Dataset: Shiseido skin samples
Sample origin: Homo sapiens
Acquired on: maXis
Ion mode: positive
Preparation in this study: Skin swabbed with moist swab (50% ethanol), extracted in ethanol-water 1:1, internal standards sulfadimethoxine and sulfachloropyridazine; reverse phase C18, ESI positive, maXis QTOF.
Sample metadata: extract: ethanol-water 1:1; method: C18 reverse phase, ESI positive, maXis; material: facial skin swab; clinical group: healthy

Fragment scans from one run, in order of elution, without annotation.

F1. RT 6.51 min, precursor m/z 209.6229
81.0680,10.7
112.9902,18.9
130.9999,25.2
149.0244,20.8
153.0017,21.8
167.0195,100.0
191.1755,21.8
193.1090,12.3
198.1159,42.9

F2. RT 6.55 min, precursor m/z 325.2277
107.0518,40.4
113.0952,43.3
139.1113,31.9
155.1078,48.8
160.0512,51.8
175.1435,48.8
185.1398,53.0
200.1177,57.8
208.1781,53.6
212.0103,52.4
219.1001,42.2
221.1496,35.5
249.0652,48.8
254.8762,52.4
267.1869,31.9
271.1715,80.7
275.0652,31.9
283.2664,50.0
290.8963,100.0
308.9035,49.4
321.2134,33.1
321.3637,42.8

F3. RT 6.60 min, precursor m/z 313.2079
169.1516,34.4
194.9100,35.6
201.0454,42.3
251.2332,41.7
251.9140,59.5
252.0912,47.9
261.2102,38.7
277.1164,45.4
311.1919,100.0
311.6908,97.0

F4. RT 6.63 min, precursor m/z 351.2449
127.1112,17.3
147.1143,16.6
173.1321,17.2
179.0486,9.9
269.1979,12.9
272.0941,15.4
289.1659,11.3
291.1586,10.3
314.2513,16.6
328.1538,10.1
330.3796,15.0
332.1263,17.9
341.8925,23.4
348.8963,22.2
349.1842,11.1
349.2817,11.7
351.2490,100.0

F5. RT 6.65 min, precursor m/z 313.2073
97.0977,18.5
119.0025,21.5
133.0943,13.4
147.1154,45.0
213.1165,5.9
219.2110,15.6
273.9391,20.7
278.2159,9.3
286.1529,11.2
304.1944,12.2
311.2549,19.7
311.2892,12.0
313.2096,100.0

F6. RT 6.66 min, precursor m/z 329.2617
85.0641,5.2
87.0825,6.8
93.0671,9.3
97.0684,6.2
97.0989,5.5
103.0411,9.4
109.0995,11.7
121.1020,28.3
129.0530,5.3
135.1149,12.0
136.1222,7.7
143.1012,7.2
149.1308,5.8
177.1656,21.6
178.1138,6.9
219.2085,45.4
237.2209,100.0
238.2225,11.3
255.2273,27.0
257.2404,7.2
294.8967,7.2
311.2550,41.5

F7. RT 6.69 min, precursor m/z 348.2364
81.0684,40.7
85.0991,30.5
108.0875,37.1
132.0415,34.5
137.1273,25.8
185.0321,59.6
187.1470,22.2
219.2137,24.0
223.0495,33.8
233.0651,30.5
237.2205,97.5
255.1562,28.7
260.8846,45.8
308.8978,30.2
311.1816,100.0
311.2497,24.0
312.2709,23.3
326.1266,24.0
329.1992,22.5
329.2743,77.1
331.3166,29.8
332.2087,26.2

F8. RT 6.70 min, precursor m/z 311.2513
160.9526,89.6
177.1638,25.7
193.1556,100.0
209.1199,31.4
217.1980,69.5
222.1920,41.9
227.0595,72.4
249.2183,65.7
254.8905,27.6
267.1736,62.9
281.9296,83.8
285.1296,85.7
292.9310,37.1
292.9608,72.4
294.2863,58.1
309.1068,41.9

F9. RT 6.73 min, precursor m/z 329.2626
103.0410,5.4
103.0801,4.8
111.0796,8.9
118.0870,11.5
118.1200,4.6
121.1003,15.6
122.1056,12.2
123.1127,6.1
135.1159,28.3
137.1298,19.6
149.1308,15.1
150.1217,5.1
167.1397,10.2
219.2091,74.3
228.0638,4.5
237.2172,100.0
238.2240,16.9
252.9947,4.8
255.2296,21.3
311.2570,81.4
312.2641,15.0
329.2654,34.1

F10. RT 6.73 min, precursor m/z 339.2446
109.0996,5.1
185.0329,6.8
211.0892,6.5
231.0861,6.9
241.0522,5.6
241.1439,5.3
245.2391,5.6
280.2501,6.8
287.1659,3.6
291.1839,6.5
296.3410,5.4
298.2698,9.3
299.0171,6.6
332.2347,6.6
336.4123,3.2
337.1024,12.9
337.2063,10.9
337.3559,3.6
339.2489,100.0

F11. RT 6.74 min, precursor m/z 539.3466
89.0621,4.3
112.1185,4.3
133.0869,11.1
134.0875,4.4
175.0829,4.3
177.1137,7.0
227.1252,3.7
243.1171,4.7
255.2275,4.4
281.2448,15.3
297.2426,3.1
311.1853,5.4
321.1116,4.0
354.8748,3.5
369.2298,3.7
376.2230,4.6
515.3027,4.3
520.9891,3.1
537.3403,5.6
537.6574,4.9
537.8268,6.5
539.3514,100.0

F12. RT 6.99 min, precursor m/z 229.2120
83.0521,31.9
95.0868,21.5
103.0775,23.2
131.1088,27.2
164.9243,30.0
187.1808,16.9
188.0785,19.9
188.9694,10.6
229.2132,100.0

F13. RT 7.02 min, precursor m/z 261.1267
158.9760,20.9
234.0326,61.5
237.0644,100.0
243.0516,71.4

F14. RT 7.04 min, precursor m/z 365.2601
97.0661,9.1
177.9042,5.7
183.0199,1.4
221.0703,9.4
234.9463,10.2
266.9663,10.5
323.2515,7.5
329.0402,7.7
353.2233,5.4
363.2326,6.0
363.2879,2.1
365.2625,100.0

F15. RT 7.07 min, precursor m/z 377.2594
86.1065,24.1
116.0735,16.7
162.0610,18.2
207.1160,12.3
244.1401,19.7
245.0593,21.4
260.8532,11.8
290.9059,13.5
296.8374,14.4
301.3465,23.3
317.1837,13.3
332.8926,17.5
334.1440,11.0
339.1054,11.6
343.2281,15.2
357.8588,5.3
359.2392,12.7
377.2645,100.0

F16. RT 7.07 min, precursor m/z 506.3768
108.0889,1.2
109.0987,2.3
121.1015,1.7
133.0835,2.1
155.1066,1.4
166.1174,1.4
168.1397,1.1
184.1319,2.8
212.1570,1.3
240.1560,1.6
258.1682,27.6
259.1703,3.1
269.2478,2.4
288.1801,2.7
334.2721,7.5
335.2751,1.2
341.3025,1.4
493.2850,1.2
504.3266,2.9
504.3961,1.2
504.8315,1.5
506.3829,100.0

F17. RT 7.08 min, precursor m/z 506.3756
95.0848,1.6
109.1022,1.3
142.0857,1.2
166.1181,1.9
168.1371,2.0
172.1330,1.3
173.1332,1.0
184.1333,5.8
186.1470,1.8
189.1132,1.0
211.1440,1.0
240.1623,3.7
248.2473,1.2
258.1693,30.2
259.1741,4.7
260.1721,1.4
269.2451,3.7
288.1858,3.2
334.2703,5.1
335.2747,4.9
504.8314,1.1
506.3826,100.0

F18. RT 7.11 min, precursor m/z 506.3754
104.0683,3.1
107.0805,5.9
172.1362,5.9
184.1297,6.9
202.1443,2.7
210.1490,2.8
240.1595,5.8
257.1662,3.4
258.1720,39.5
259.1716,3.0
269.2459,3.4
284.2638,3.6
288.1714,3.9
289.2012,5.3
295.1638,4.2
334.2669,5.8
339.9849,3.4
374.2331,2.8
471.3627,3.2
504.3318,7.8
504.8270,6.9
506.3821,100.0

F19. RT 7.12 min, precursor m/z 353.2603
90.0525,57.9
136.9926,64.9
190.9957,35.2
203.0553,51.5
207.0140,33.7
211.0376,38.1
219.2188,37.1
225.0421,38.6
226.9528,43.1
235.0489,98.0
241.0712,32.7
242.0567,44.1
275.0892,37.6
296.2629,37.1
301.2319,33.2
311.1494,87.6
311.1851,100.0
312.2020,51.0
315.0718,33.2
329.1584,75.8
329.2011,38.6
330.1550,42.6

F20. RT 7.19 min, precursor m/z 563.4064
133.0853,37.4
135.1121,11.5
177.1121,12.1
185.1352,16.2
245.2233,12.8
255.1180,13.2
281.2469,100.0
282.2443,27.7
283.2475,21.6
309.8956,13.5
327.1845,11.8
329.2021,31.2
331.2113,25.8
350.2714,13.5
350.7772,14.7
400.2758,13.7
504.2707,14.0
510.0085,11.7
547.3962,12.9
560.3082,17.3
561.4396,15.4
563.4012,15.5

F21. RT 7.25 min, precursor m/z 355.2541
85.0634,4.1
95.0821,3.8
97.0672,4.4
97.1001,4.5
107.0807,3.9
114.0258,3.3
135.1196,7.8
137.0925,4.5
226.9470,2.5
247.2412,19.2
247.2790,4.4
265.2538,21.7
283.2696,4.1
287.8285,3.0
299.0636,2.5
311.1574,2.6
324.1873,3.3
331.3105,4.0
339.2285,2.2
339.2919,6.4
353.2659,6.3
355.2592,100.0

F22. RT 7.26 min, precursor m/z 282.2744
139.1109,87.4
183.1011,94.7
194.0666,77.9
194.9063,86.3
227.8809,67.4
228.2770,29.5
243.2292,83.1
263.2356,100.0
276.8741,56.9

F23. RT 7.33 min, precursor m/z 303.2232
162.1317,100.0
187.9830,94.5
198.1923,60.0
213.0834,37.8

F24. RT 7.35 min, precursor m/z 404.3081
107.0892,7.9
136.1278,11.3
196.1231,11.3
208.9958,8.1
217.1011,5.1
224.0483,2.5
226.1400,4.1
263.0317,1.5
278.2496,5.5
290.2527,4.6
295.7693,1.1
336.2495,6.5
337.2553,17.7
339.2910,9.8
345.2061,4.5
349.2552,5.6
385.2599,7.7
401.7770,10.3
402.3273,4.1
404.3134,100.0

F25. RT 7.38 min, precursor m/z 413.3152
111.8690,19.6
119.0848,46.8
160.1179,49.1
182.0751,54.3
196.1313,39.3
205.0998,50.3
289.9267,32.9
308.2069,33.5
316.2339,28.3
337.1573,23.1
347.2293,69.4
352.2203,39.9
365.3486,13.9
373.7747,43.4
382.2472,43.4
388.9753,12.7
411.0973,24.3
411.2317,26.0
411.3036,100.0
411.3721,39.3

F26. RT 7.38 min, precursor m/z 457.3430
109.0983,85.7
135.1155,44.5
179.1044,73.8
201.1616,95.2
240.1162,42.9
247.2354,42.1
261.2570,46.8
283.2513,42.9
284.2733,41.3
293.8652,52.4
297.2526,69.8
302.8669,48.4
311.2716,83.3
313.2753,47.6
319.1378,74.6
364.2106,67.5
376.2377,67.5
387.3855,49.2
423.2388,54.8
424.3184,71.4
441.3125,54.8
455.3402,100.0

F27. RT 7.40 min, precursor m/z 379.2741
247.2427,22.9
299.1802,14.0
319.1499,14.6
322.0647,18.7
363.2444,18.2
364.0660,4.9
379.2784,100.0

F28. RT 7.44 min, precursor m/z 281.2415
97.1056,47.8
111.1133,48.5
115.0723,26.7
119.0856,32.3
121.0973,35.7
130.0939,44.7
135.1107,29.3
151.1074,28.6
151.1463,29.0
153.1264,33.4
157.1180,39.1
161.1292,55.3
181.1837,33.8
219.1988,50.4
221.2285,68.4
227.1074,30.8
240.2670,28.2
245.2249,72.9
246.2343,32.0
263.2335,100.0
264.2404,53.8
265.2512,39.8

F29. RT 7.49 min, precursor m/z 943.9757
357.2077,13.1
373.2484,11.7
386.1452,11.7
415.6761,12.3
423.2145,11.5
487.3881,17.7
509.2690,11.5
634.1883,14.5
642.6816,14.1
667.3096,21.0
675.1575,10.3
751.5461,11.3
782.5113,15.9
784.6436,12.7
816.4558,16.3
847.9319,14.5
885.6221,12.3
887.8943,11.3
937.8446,20.8
940.5676,12.3
940.6700,11.3
943.9875,100.0

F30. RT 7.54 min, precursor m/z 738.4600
101.0705,5.1
159.9689,5.4
265.1309,7.0
282.2409,5.8
309.2878,4.9
375.2053,7.5
453.1918,8.8
454.3145,5.9
624.5243,5.1
642.3837,5.9
672.4355,5.3
680.4371,7.8
703.9322,4.9
714.9099,6.1
735.4443,8.1
735.5085,13.5
735.5627,9.9
735.9957,19.3
736.0448,7.4
736.4434,4.8
736.4984,13.0
738.4698,100.0

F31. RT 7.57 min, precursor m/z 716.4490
117.0913,13.9
144.0720,12.1
166.0897,17.5
177.1148,11.0
227.1308,12.6
453.3111,10.4
477.3179,9.7
493.2972,11.0
513.2272,11.4
560.8760,16.0
577.3609,11.2
599.1165,15.4
650.4255,12.5
657.4327,10.8
680.9343,11.6
684.3653,11.0
703.9478,13.8
710.6047,9.9
713.4812,12.2
713.9807,18.0
714.4871,44.8
716.4568,100.0

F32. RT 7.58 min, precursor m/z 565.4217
89.0607,2.3
133.0851,5.7
283.2614,100.0
284.2654,20.4
285.2675,2.2
327.2936,2.7
565.4262,12.8

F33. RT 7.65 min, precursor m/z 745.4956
184.0782,1.6
195.1357,2.2
267.1736,1.9
291.2668,2.2
307.1912,1.6
309.2809,2.0
316.1253,2.0
324.7997,1.3
353.2072,1.4
446.3462,1.4
463.2526,2.2
476.1143,1.2
497.2526,1.3
513.2237,1.3
535.2974,2.0
536.2990,1.6
583.8789,1.2
597.9360,1.9
607.4233,1.3
728.4759,1.2
743.4558,1.5
745.5059,100.0

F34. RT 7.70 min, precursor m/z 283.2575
109.1014,12.8
125.0951,14.2
129.0914,15.2
135.1134,17.4
139.1105,30.0
149.1346,14.2
153.1264,24.8
157.1202,23.0
163.1474,19.2
167.1421,16.8
171.1372,15.4
177.1603,15.6
181.1571,31.5
185.1513,22.6
195.1737,27.5
209.1871,13.0
213.1803,17.5
224.2092,12.1
227.1999,11.5
247.2429,61.5
265.2514,100.0
266.2540,15.8

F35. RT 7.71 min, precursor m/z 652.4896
89.0518,6.4
133.0847,13.9
149.1345,4.6
157.1202,5.0
193.1234,9.2
247.2399,6.7
257.1474,5.8
309.2763,100.0
310.2811,28.8
310.8119,7.3
350.1614,5.1
371.2297,6.1
393.3440,5.0
608.3694,5.6
609.1957,4.6
635.4739,21.1
636.4671,7.9
636.5042,6.5
637.5374,5.3
649.4215,7.6
649.9225,5.0
650.7480,4.6

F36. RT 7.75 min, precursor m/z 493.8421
89.0564,52.2
90.0717,40.9
133.0797,70.5
140.0702,67.9
141.1636,40.9
173.1252,40.9
241.9760,39.0
245.1212,42.1
273.0676,44.7
288.1559,44.0
288.2353,35.2
320.1766,59.1
333.9144,43.4
373.2161,50.9
436.3072,54.7
474.3517,47.2
478.3713,73.6
479.2641,40.3
485.3427,100.0
485.8415,59.1
491.3400,87.4
492.3275,96.2

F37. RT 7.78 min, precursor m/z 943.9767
167.1068,63.3
184.8882,89.0
290.1778,65.1
309.2852,72.5
324.1111,62.4
369.7740,100.0
419.0596,67.0
486.2293,61.5
516.9438,61.5
517.3472,82.6
526.4713,86.3
625.7458,68.8
640.3648,64.2
710.4232,88.1
745.4070,68.8
767.4331,62.4
768.8914,63.3
780.4460,62.4
804.7468,86.3
908.0530,74.3
936.1522,60.5
940.7777,66.0

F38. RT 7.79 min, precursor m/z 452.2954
93.0669,57.6
151.0737,83.2
161.1365,70.4
166.0884,56.8
170.1932,13.6
196.0860,100.0
321.8775,34.4
325.2621,23.2
325.2963,8.8
329.1772,58.4
339.2165,85.6
343.8008,44.8
375.1925,87.2
383.2116,36.8
432.3228,45.6
441.3041,65.6

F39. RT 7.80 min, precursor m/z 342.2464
104.0692,6.9
121.0968,11.2
124.0578,18.2
150.1268,10.5
159.1128,11.1
162.1257,8.6
171.1138,8.0
191.1753,9.7
196.1322,14.2
197.1446,20.4
210.1541,11.5
231.1704,6.6
308.2188,8.9
309.2141,10.8
326.2369,10.9
329.2743,5.9
338.2288,13.1
342.2489,100.0

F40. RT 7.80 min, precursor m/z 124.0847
123.0922,26.7
124.0023,2.2
124.0374,11.1
124.0869,100.0

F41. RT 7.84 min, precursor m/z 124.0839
123.0857,7.0
124.0858,100.0
124.1128,10.3
124.5319,3.2

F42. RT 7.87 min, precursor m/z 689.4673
229.0899,54.6
235.0921,39.6
296.0699,50.3
307.1140,40.7
383.1308,39.1
398.2941,36.9
460.3015,42.8
530.1684,43.9
587.3725,33.7
601.4202,82.9
615.3550,40.1
622.4315,51.4
627.4504,48.2
656.3370,34.8
668.7756,49.8
685.7686,36.9
686.0776,49.8
686.4016,54.0
686.9063,34.2
686.9414,37.4
687.4623,100.0
687.9501,35.3

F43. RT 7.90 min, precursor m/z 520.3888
109.1047,22.1
123.1147,24.0
133.0807,22.1
147.1080,20.2
148.1192,27.9
152.1112,32.3
171.0267,19.6
186.1500,20.2
189.0173,19.6
198.1464,42.5
200.1620,25.7
246.1749,26.2
272.1843,100.0
278.8948,26.5
303.2082,19.9
334.2737,68.0
412.6978,28.5
415.3339,28.7
489.7662,24.6
500.2139,19.6
500.3629,22.4
502.7461,22.4

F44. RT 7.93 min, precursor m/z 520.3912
121.0998,9.3
140.1063,6.1
161.0917,6.0
161.1315,9.7
176.1010,5.7
177.1094,6.8
184.1366,7.4
186.1470,3.5
212.1776,11.8
272.1848,25.2
285.1360,7.0
315.1442,3.6
330.0897,9.9
334.2750,8.8
352.8007,1.8
446.4147,6.7
507.4270,3.1
517.2928,4.0
518.3340,8.2
518.8466,6.6
520.3980,100.0

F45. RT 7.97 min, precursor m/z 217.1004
120.0773,100.0
158.6520,18.4

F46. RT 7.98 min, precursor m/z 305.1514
158.9600,18.7
216.8933,19.1
236.0692,20.8
250.2582,18.9
264.8829,19.5
285.9108,13.6
290.1072,4.2
303.1357,15.5
305.1531,100.0

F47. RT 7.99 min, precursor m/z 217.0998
80.9510,62.8
160.0813,100.0
176.9277,59.8

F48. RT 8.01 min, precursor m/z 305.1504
139.0471,84.2
159.1139,70.5
165.9231,53.7
181.9314,85.3
217.8818,72.6
288.9006,71.6
303.1334,100.0

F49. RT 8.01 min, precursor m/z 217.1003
171.0973,12.2
217.1039,100.0

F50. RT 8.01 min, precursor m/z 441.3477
226.9510,48.4
251.2429,43.0
270.1898,53.2
311.2913,59.4
401.2746,64.9
418.8121,93.0
420.2415,46.9
425.3848,100.0
431.3313,74.2
439.2555,61.7
439.4957,71.9

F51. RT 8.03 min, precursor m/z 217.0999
124.0660,16.5
192.9790,12.7
215.1248,10.0
217.1035,100.0

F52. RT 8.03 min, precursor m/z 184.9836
115.9635,21.5
116.9738,17.8
132.9633,16.5
147.9488,14.6
162.9612,23.1
179.9766,100.0

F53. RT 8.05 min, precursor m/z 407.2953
81.0723,25.2
139.1058,40.6
156.0976,31.5
159.1206,22.4
162.1279,40.9
163.0780,42.3
173.0100,22.7
199.0462,26.9
208.1329,28.7
231.2134,21.3
258.8956,20.6
283.1981,46.5
290.2096,23.1
308.2213,100.0
309.2391,30.1
321.2442,19.6
334.2665,31.1
334.3031,27.3
350.1039,35.0
405.1304,23.8
405.1798,12.2
405.2480,22.7

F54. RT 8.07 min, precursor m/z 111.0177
97.0084,74.8
108.1434,100.0

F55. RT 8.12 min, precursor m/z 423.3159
153.0489,4.0
153.0687,7.2
167.0297,5.9
175.1131,6.9
211.0715,1.0
251.2675,4.5
259.1044,7.7
310.9014,5.1
388.2112,6.3
408.0085,3.3
423.3194,100.0

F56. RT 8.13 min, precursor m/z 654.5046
111.1164,5.7
178.1150,6.4
189.1657,6.8
239.2393,4.6
273.1355,7.5
283.1887,5.8
311.2924,100.0
312.2982,11.7
313.3020,8.7
327.3093,6.3
339.3163,5.1
377.2168,10.0
380.2939,8.3
384.9709,6.4
385.3643,7.1
405.8108,9.1
415.2917,5.6
533.2063,6.2
637.4911,14.1
638.6740,5.2
652.7022,6.5
654.5078,50.7

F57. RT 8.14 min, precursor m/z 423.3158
153.0579,7.6
193.1532,5.8
231.0687,3.9
240.9114,4.4
285.8092,5.2
310.3094,4.5
359.2061,4.9
377.2150,11.5
382.2254,3.8
395.2286,9.7
396.2321,10.3
397.2207,4.1
401.2384,4.8
406.3066,1.8
413.3176,3.1
423.3211,100.0

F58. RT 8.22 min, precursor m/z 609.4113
107.0709,31.8
133.0833,100.0
177.1117,33.3
188.1015,29.7
257.2228,25.1
267.1738,25.4
280.2650,23.2
283.2628,26.9
303.1374,30.6
327.2171,37.3
335.2732,23.2
341.3448,32.1
371.2952,24.5
430.2391,24.2
447.2244,30.9
540.3407,28.1
603.2499,27.2
603.6914,27.2
606.3833,68.5
606.8947,52.0
607.4354,36.1
607.5893,23.2

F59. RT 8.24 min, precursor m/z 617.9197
101.0686,63.7
110.1029,45.8
175.1150,72.6
184.1311,60.1
189.1639,38.7
282.1485,44.0
323.2300,36.9
352.2740,38.1
393.9655,41.7
397.3347,46.4
405.3507,50.0
448.7941,35.7
450.1226,35.1
472.3288,33.9
523.2859,51.8
539.3727,56.0
550.3325,41.1
559.4586,36.3
596.3243,72.0
602.6763,47.6
614.4848,89.9
615.4395,100.0

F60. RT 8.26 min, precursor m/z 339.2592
160.9986,13.5
220.0894,44.0
250.7478,13.5
303.1548,55.3
337.0957,100.0
337.1202,66.0

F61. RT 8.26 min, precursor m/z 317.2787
85.0672,51.8
95.0845,91.5
147.1169,71.6
159.1421,34.7
160.1249,38.3
161.1335,32.4
178.1640,16.7
179.1785,10.8
191.1784,29.7
215.1751,22.5
216.0963,5.0
221.1927,25.2
291.0894,32.9
299.2782,100.0
300.2795,36.9
315.1788,39.2

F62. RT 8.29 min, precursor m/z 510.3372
85.1032,43.4
89.0592,47.9
97.0988,27.8
133.0861,100.0
164.1017,39.3
166.0892,51.6
177.1137,50.7
197.1413,39.3
197.2253,52.1
216.0849,31.0
243.1498,36.5
252.1964,33.8
270.2281,29.7
271.1525,32.4
398.8308,32.4
452.7752,32.4
455.3337,30.6
493.3929,32.4
494.4514,28.3
499.3430,78.1
500.3523,47.9
507.8355,50.7

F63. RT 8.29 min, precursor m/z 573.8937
115.0695,29.9
164.1443,27.8
177.1125,36.9
202.8559,27.8
234.1862,26.1
254.9145,26.6
256.9666,48.6
257.2090,40.3
272.0314,27.4
308.2253,55.6
309.2880,29.5
350.2351,26.1
352.2808,36.5
377.2095,33.2
448.8748,28.2
494.7234,33.6
508.9804,29.1
511.8309,37.8
516.3481,30.3
525.2959,30.7
556.4355,100.0
557.4335,58.9
